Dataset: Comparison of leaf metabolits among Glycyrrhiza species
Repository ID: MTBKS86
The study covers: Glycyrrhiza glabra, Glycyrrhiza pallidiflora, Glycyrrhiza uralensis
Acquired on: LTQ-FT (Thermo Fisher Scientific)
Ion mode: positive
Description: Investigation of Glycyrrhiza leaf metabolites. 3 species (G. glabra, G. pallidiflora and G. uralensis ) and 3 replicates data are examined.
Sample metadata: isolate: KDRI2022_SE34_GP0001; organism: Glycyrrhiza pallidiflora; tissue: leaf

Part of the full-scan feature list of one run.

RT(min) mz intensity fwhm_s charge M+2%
42.02 353.099 2.1e4 12 - -
42.05 1040.051 1.0e5 11 1 -
42.05 1046.557 7.8e4 14 2 -
42.05 1039.478 7.4e4 11 1 21
42.05 380.032 6.2e4 38 - -
42.05 349.669 4.7e4 10 - -
42.05 377.042 4.0e4 10 - -
42.05 893.490 3.0e4 14 1 -
42.05 1047.482 2.9e4 10 - -
42.05 761.448 2.7e4 12 1 -
42.05 880.513 2.4e4 27 1 -
42.05 519.775 2.3e4 12 2 -
42.05 897.559 2.1e4 12 - -
42.10 497.311 1.0e5 12 1 -
42.10 1353.742 9.8e4 10 1 -
42.10 515.322 9.1e4 12 1 -
42.10 338.688 6.8e4 12 - -
42.10 347.192 5.5e4 12 2 -
42.10 347.201 4.7e4 14 - -
42.10 353.260 3.1e4 12 - -
42.10 347.197 2.9e4 10 - -
42.10 338.692 2.2e4 12 - -
42.10 349.677 2.1e4 16 2 -
42.10 1119.727 2.0e4 42 - -
42.14 1053.564 9.8e4 21 1 29
42.14 1054.066 4.4e4 19 2 -
42.14 659.353 4.2e4 14 - -
42.14 696.349 4.1e4 14 2 -
42.14 551.410 3.3e4 23 1 -
42.14 1285.648 2.8e4 14 1 -
42.14 358.164 2.7e4 11 2 -
42.14 349.679 2.5e4 14 - -
42.14 1053.536 2.5e4 16 1 -
42.14 659.379 2.4e4 12 - -
42.14 347.198 2.0e4 18 - -
42.14 1148.598 2.0e4 14 2 -
42.14 497.294 1.9e4 12 - -
42.18 879.509 5.9e4 27 - -
42.18 866.564 2.3e4 19 1 -
42.25 1115.565 3.2e4 23 1 -
42.29 540.612 3.4e4 13 3 -
42.29 1123.597 3.3e4 71 - -
42.29 938.512 1.9e4 9 - -
42.32 271.097 2.4e4 8 - -
42.32 811.404 2.4e4 26 1 -
42.32 890.529 2.2e4 21 1 -
42.32 401.122 1.9e4 6 - -
42.34 890.549 9.8e4 18 1 16
42.34 895.504 7.3e4 21 1 14
42.37 317.139 8.2e4 9 1 -
42.37 409.162 4.4e4 8 1 -
42.37 404.207 3.2e4 4 1 -
42.37 806.455 2.8e4 9 1 -
42.37 401.123 2.5e4 7 - -
42.39 491.301 4.5e4 10 1 -
42.39 531.293 4.2e4 9 1 -
42.39 387.180 2.7e4 9 - -
42.41 369.097 2.5e4 4 - -
42.44 765.325 2.1e4 7 - -
42.46 357.161 1.1e5 10 1 -
42.46 965.445 9.6e4 10 1 13
42.46 235.181 9.2e4 6 - -
42.46 374.187 2.5e4 10 - -
42.46 267.102 2.4e4 7 - -
42.46 734.198 2.3e4 9 1 -
42.46 599.386 2.2e4 13 1 -
42.49 379.152 9.3e4 9 1 -
42.49 713.333 9.0e4 7 1 10
42.49 357.166 6.4e4 10 1 19
42.49 730.360 5.4e4 7 1 -
42.49 735.315 4.2e4 7 1 -
42.49 369.097 2.5e4 7 1 -
42.49 591.343 2.3e4 9 - -
42.49 713.320 2.2e4 7 - -
42.51 309.999 4.6e4 6 - -
42.51 810.400 3.7e4 36 2 -
42.51 377.042 3.6e4 35 - -
42.51 1033.538 2.1e4 6 - -
42.51 1053.563 2.1e4 10 - -
42.51 339.156 2.0e4 7 - -
42.53 677.375 8.9e4 9 1 -
42.53 699.324 4.2e4 9 - -
42.53 694.370 3.7e4 11 1 -
42.53 694.389 3.1e4 9 1 -
42.53 515.322 2.1e4 7 - -
42.69 924.003 9.9e4 12 1 -
42.69 307.827 8.3e4 17 3 -
42.69 462.248 8.1e4 12 - -
42.69 1384.746 7.6e4 9 2 -
42.69 461.758 7.1e4 17 2 -
42.69 945.462 5.9e4 19 1 28
42.69 461.726 5.3e4 11 2 -
42.69 307.840 4.8e4 11 - -
42.69 307.830 4.0e4 17 3 -
42.69 942.476 3.9e4 14 2 -
42.69 1395.737 3.6e4 12 2 -
42.69 461.764 3.5e4 12 2 -
42.69 761.448 2.9e4 12 - -
42.69 461.731 2.8e4 16 2 -
42.69 1393.759 2.7e4 9 - -
